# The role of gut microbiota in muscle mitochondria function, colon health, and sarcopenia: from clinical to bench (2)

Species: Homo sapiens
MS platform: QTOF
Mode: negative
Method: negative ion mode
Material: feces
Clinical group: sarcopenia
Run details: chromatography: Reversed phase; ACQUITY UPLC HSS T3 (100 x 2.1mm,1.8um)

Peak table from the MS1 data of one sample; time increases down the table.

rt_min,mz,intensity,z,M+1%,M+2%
0.87,269.066,1.3e3,-,-,-
0.87,403.088,1.1e3,-,-,-
0.87,191.003,7.8e2,-,-,-
0.87,314.074,6.9e2,-,-,-
0.87,143.046,4.4e2,-,-,-
0.87,106.981,4.2e2,-,-,-
0.87,210.087,3.9e2,-,-,-
0.88,368.082,9.7e2,-,-,-
0.88,135.031,9.0e2,-,-,-
0.88,370.098,5.5e2,-,-,-
0.88,358.091,5.1e2,-,-,-
0.88,154.052,4.3e2,-,-,-
0.88,271.015,3.8e2,-,-,-
0.89,181.995,1.0e3,-,-,-
0.89,108.021,3.8e2,-,-,-
0.90,344.083,4.3e2,-,-,-
0.91,146.966,4.9e2,-,-,-
0.91,981.016,3.0e2,-,-,-
0.91,169.018,1.3e3,-,-,-
0.91,311.089,6.2e2,-,-,-
0.92,245.013,1.3e3,-,-,-
0.93,259.021,4.1e2,-,-,-
0.93,82.954,3.7e2,-,-,-
0.94,216.926,4.5e2,-,-,-
0.94,190.019,3.3e2,-,-,-
0.94,264.019,2.4e2,-,-,-
0.95,122.025,7.1e2,-,-,-
0.95,226.987,3.0e2,-,-,-
0.95,78.035,6.6e2,-,-,-
0.95,136.041,3.6e2,-,-,-
0.96,127.040,2.9e2,-,-,-
0.97,130.088,1.5e3,-,-,-
0.97,116.054,1.4e3,-,-,-
0.97,157.051,4.1e2,-,-,-
0.97,277.055,2.9e2,-,-,-
0.98,238.073,5.1e2,-,-,-
0.98,161.023,4.0e2,-,-,-
0.98,258.991,3.8e2,-,-,-
0.98,217.033,3.8e2,-,-,-
0.98,130.943,3.7e2,-,-,-
0.98,981.016,3.4e2,-,-,-
0.99,203.014,4.1e2,-,-,-
1.00,139.040,3.8e2,-,-,-
1.00,189.957,1.2e3,-,-,-
1.00,249.978,1.1e3,-,-,-
1.00,291.988,4.9e2,-,-,-
1.01,269.921,3.7e2,-,-,-
1.02,144.103,9.6e2,-,-,-
1.02,270.066,3.2e2,-,-,-
1.05,140.072,4.9e2,-,-,-
1.06,146.966,4.6e2,-,-,-
1.06,337.136,4.1e2,-,-,-
1.07,162.893,3.6e2,-,-,-
1.08,219.846,9.6e2,-,-,-
1.09,141.868,8.9e2,-,-,-
1.09,125.874,7.6e2,-,-,-
1.09,221.844,7.1e2,-,-,-
1.09,257.819,5.9e2,-,-,-
1.09,143.865,5.6e2,-,-,-
1.09,127.871,5.1e2,-,-,-
1.09,103.920,4.9e2,-,-,-
1.09,116.929,4.8e2,-,-,-
1.09,393.893,3.3e2,-,-,-
1.09,384.934,3.0e2,-,-,-
1.11,232.083,4.0e2,-,-,-
1.11,229.119,3.9e2,-,-,-
1.11,205.035,3.5e2,-,-,-
1.11,412.116,3.3e2,-,-,-
1.12,187.071,1.6e3,-,-,-
1.12,313.140,1.5e3,-,-,-
1.12,356.145,1.4e3,-,-,-
1.12,233.066,1.3e3,-,-,-
1.12,370.097,1.2e3,-,-,-
1.12,341.065,1.2e3,-,-,-
1.12,289.140,1.1e3,-,-,-
1.12,177.039,9.5e2,-,-,-
1.12,245.114,9.3e2,-,-,-
1.12,101.025,9.3e2,-,-,-
1.12,148.043,8.6e2,-,-,-
1.12,82.954,8.6e2,-,-,-
1.12,423.124,7.8e2,-,-,-
1.12,300.118,7.6e2,-,-,-
1.12,205.071,7.4e2,-,-,-
1.12,359.123,7.1e2,-,-,-
1.12,88.988,6.9e2,-,-,-
1.12,340.088,6.8e2,-,-,-
1.12,565.116,6.7e2,-,-,-
1.12,133.051,6.7e2,-,-,-
1.12,403.060,6.6e2,-,-,-
1.12,301.067,6.5e2,-,-,-
1.12,167.021,6.2e2,-,-,-
1.12,303.072,6.1e2,-,-,-
1.12,185.067,5.9e2,-,-,-
1.12,289.092,5.5e2,-,-,-
1.12,326.073,5.4e2,-,-,-
1.12,247.082,4.9e2,-,-,-
1.12,458.106,4.7e2,-,-,-
1.12,316.113,4.7e2,-,-,-
1.12,187.108,4.7e2,-,-,-
1.12,189.077,4.5e2,-,-,-
